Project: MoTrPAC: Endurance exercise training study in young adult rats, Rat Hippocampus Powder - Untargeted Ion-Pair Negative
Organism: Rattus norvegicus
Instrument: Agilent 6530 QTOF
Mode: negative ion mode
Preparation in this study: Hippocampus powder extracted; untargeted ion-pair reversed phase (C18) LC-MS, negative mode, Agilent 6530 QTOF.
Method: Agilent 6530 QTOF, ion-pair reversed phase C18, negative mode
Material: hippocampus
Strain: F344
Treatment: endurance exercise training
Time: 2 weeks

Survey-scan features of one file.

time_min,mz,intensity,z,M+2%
13.50,593.026,1.8e3,-,-
13.50,847.053,1.7e3,-,-
13.50,663.035,1.6e3,-,-
13.50,615.023,1.4e3,-,-
13.50,895.055,1.3e3,-,-
13.50,646.041,1.3e3,-,-
13.50,132.924,1.3e3,-,-
13.50,911.050,1.3e3,-,-
13.50,734.042,1.2e3,-,-
13.50,840.047,1.2e3,-,-
13.50,627.040,1.2e3,-,-
13.50,898.068,1.1e3,-,-
13.50,949.070,1.0e3,-,-
13.50,770.041,9.7e2,-,-
13.50,812.047,8.9e2,-,-
13.50,951.057,8.6e2,1,-
13.52,759.034,2.2e3,1,-
13.52,717.041,2.0e3,1,-
13.52,869.062,1.9e3,-,-
13.52,761.046,1.9e3,-,-
13.52,673.036,1.8e3,1,-
13.52,845.058,1.7e3,-,-
13.52,863.053,1.6e3,-,-
13.52,730.048,1.6e3,-,-
13.52,649.031,1.5e3,-,-
13.52,883.062,1.5e3,-,-
13.52,710.041,1.4e3,-,-
13.52,641.027,1.3e3,-,-
13.52,597.028,1.1e3,-,-
13.52,642.046,1.1e3,-,-
13.52,700.036,1.0e3,-,-
13.52,826.058,1.0e3,-,-
13.52,816.041,9.4e2,-,-
13.53,703.039,1.9e3,-,-
13.53,681.031,1.7e3,-,-
13.53,813.050,1.6e3,-,-
13.53,857.061,1.6e3,-,-
13.53,867.056,1.5e3,-,-
13.53,893.051,1.5e3,-,-
13.53,631.024,1.5e3,-,-
13.53,862.062,1.4e3,-,-
13.53,796.045,1.4e3,-,-
13.53,792.034,1.3e3,-,-
13.53,690.047,1.2e3,-,-
13.53,748.055,1.0e3,-,-
13.53,662.042,9.2e2,-,-
13.53,943.056,8.8e2,-,-
13.55,713.033,2.5e3,-,-
13.55,787.043,2.4e3,-,-
13.55,807.040,2.1e3,-,-
13.55,853.054,2.0e3,1,-
13.55,711.053,1.8e3,-,-
13.55,721.044,1.8e3,-,-
13.55,833.052,1.7e3,-,-
13.55,657.040,1.5e3,-,-
13.55,647.030,1.5e3,-,-
13.55,788.063,1.5e3,-,-
13.55,625.030,1.4e3,-,-
13.55,617.021,1.3e3,-,-
13.55,800.056,1.3e3,-,-
13.55,901.064,1.2e3,-,-
13.55,790.051,1.1e3,-,-
13.55,686.031,9.9e2,-,-
13.55,541.014,8.9e2,-,-
13.55,567.020,8.5e2,-,-
13.57,691.033,2.4e3,-,-
13.57,825.057,2.1e3,-,-
13.57,675.036,2.0e3,-,-
13.57,763.042,2.0e3,1,-
13.57,755.043,2.0e3,-,-
13.57,637.019,1.8e3,-,-
13.57,829.059,1.7e3,-,-
13.57,633.025,1.6e3,-,-
13.57,879.069,1.6e3,1,-
13.57,909.049,1.4e3,-,-
13.57,720.043,1.4e3,-,-
13.57,774.049,1.3e3,-,-
13.57,885.062,1.3e3,-,-
13.57,923.070,1.3e3,-,-
13.57,756.056,1.3e3,-,-
13.57,708.043,1.2e3,-,-
13.57,589.021,1.2e3,-,-
13.57,732.037,1.2e3,-,-
13.57,678.027,1.1e3,-,-
13.57,810.044,1.1e3,-,-
13.57,664.031,1.0e3,-,-
13.57,559.012,9.5e2,-,-
13.57,572.311,8.5e2,-,-
13.58,791.043,2.3e3,1,101
13.58,779.047,2.2e3,-,-
13.58,785.045,2.1e3,-,-
13.58,739.049,2.1e3,-,-
13.58,849.051,1.9e3,-,-
13.58,835.058,1.8e3,-,-
13.58,447.135,1.8e3,-,-
13.58,843.051,1.7e3,-,-
13.58,873.061,1.6e3,-,-
13.58,643.033,1.6e3,-,-
13.58,860.055,1.5e3,-,-
13.58,826.043,1.5e3,-,-
13.58,872.042,1.3e3,-,-
13.58,696.041,1.3e3,-,-
13.58,856.064,1.3e3,-,-
13.58,913.057,1.3e3,-,-
13.58,706.039,1.2e3,-,-
13.58,596.014,1.0e3,-,-
13.58,955.077,9.6e2,-,-
13.60,761.040,2.1e3,-,-
13.60,811.050,1.8e3,-,-
13.60,689.039,1.8e3,-,-
13.60,875.056,1.7e3,1,-
13.60,703.046,1.6e3,-,-
13.60,635.034,1.5e3,-,-
13.60,736.044,1.4e3,-,-
13.60,903.065,1.4e3,-,-
13.60,707.083,1.3e3,-,-
13.60,891.061,1.2e3,-,-
13.60,931.064,1.1e3,-,-
13.60,666.041,1.1e3,-,-
13.60,832.050,1.1e3,-,-
13.60,629.033,1.1e3,-,-
13.60,593.015,9.7e2,-,-
13.60,555.008,9.5e2,-,-
13.60,670.042,8.7e2,-,-
13.62,715.037,2.5e3,1,-
13.62,797.039,2.2e3,-,-
13.62,723.043,2.1e3,-,-
13.62,781.047,2.0e3,-,-
13.62,809.045,2.0e3,-,-
13.62,857.050,1.9e3,-,-
13.62,887.057,1.8e3,1,-
13.62,635.024,1.5e3,-,-
13.62,784.046,1.4e3,-,-
13.62,657.027,1.4e3,-,-
13.62,629.020,1.4e3,-,-
13.62,911.060,1.3e3,-,-
13.62,840.063,1.2e3,-,-
13.62,704.047,1.2e3,-,-
13.62,882.074,1.2e3,-,-
13.62,684.033,1.1e3,-,-
13.62,910.072,1.1e3,-,-
13.62,935.057,9.2e2,-,-
13.63,771.046,2.4e3,-,-
13.63,725.036,2.2e3,-,-
13.63,827.045,2.1e3,-,-
13.63,685.042,2.0e3,-,-
13.63,815.051,2.0e3,1,-
13.63,445.200,1.9e3,-,-
13.63,697.041,1.9e3,-,-
13.63,737.043,1.7e3,-,-
13.63,871.065,1.7e3,-,-
13.63,897.049,1.6e3,-,-
13.63,774.056,1.5e3,-,-
13.63,780.045,1.3e3,-,-
13.63,744.042,1.3e3,-,-
13.63,658.049,1.1e3,-,-
13.63,870.072,1.1e3,-,-
13.63,919.048,1.1e3,-,-
13.63,928.066,8.6e2,-,-
13.65,747.041,2.3e3,-,-
13.65,807.052,2.1e3,-,-
13.65,855.054,2.0e3,-,-
13.65,731.029,1.8e3,-,-
13.65,827.056,1.8e3,1,-
13.65,739.038,1.7e3,-,-
13.65,685.025,1.6e3,-,-
13.65,863.061,1.5e3,-,-
13.65,714.032,1.4e3,-,-
13.65,780.060,1.3e3,-,-
13.65,676.039,1.2e3,-,-
13.65,881.075,1.2e3,-,-
13.65,682.029,9.3e2,-,-
13.67,362.159,2.8e3,-,-
13.67,777.040,2.2e3,-,-
13.67,705.030,1.9e3,-,-
13.67,717.038,1.8e3,-,-
13.67,805.043,1.8e3,-,-
13.67,810.063,1.4e3,-,-
13.67,718.024,1.3e3,-,-
13.67,832.066,1.2e3,-,-
13.67,764.052,1.1e3,-,-
13.67,732.053,1.1e3,-,-
13.67,925.049,1.1e3,-,-
13.67,894.074,1.1e3,-,-
13.67,671.035,9.6e2,-,-
13.68,729.036,2.3e3,-,-
13.68,753.046,2.2e3,-,-
13.68,745.044,2.2e3,-,-
13.68,751.037,2.1e3,1,-
13.68,769.045,2.0e3,1,-
13.68,799.039,1.9e3,1,-
13.68,819.055,1.9e3,-,-
13.68,231.943,1.8e3,-,-
13.68,683.028,1.7e3,-,-
13.68,758.052,1.6e3,-,-
13.68,784.054,1.5e3,-,-
13.68,665.027,1.5e3,-,-
13.68,712.042,1.4e3,-,-
13.68,845.069,1.3e3,-,-
13.68,619.021,1.3e3,-,-
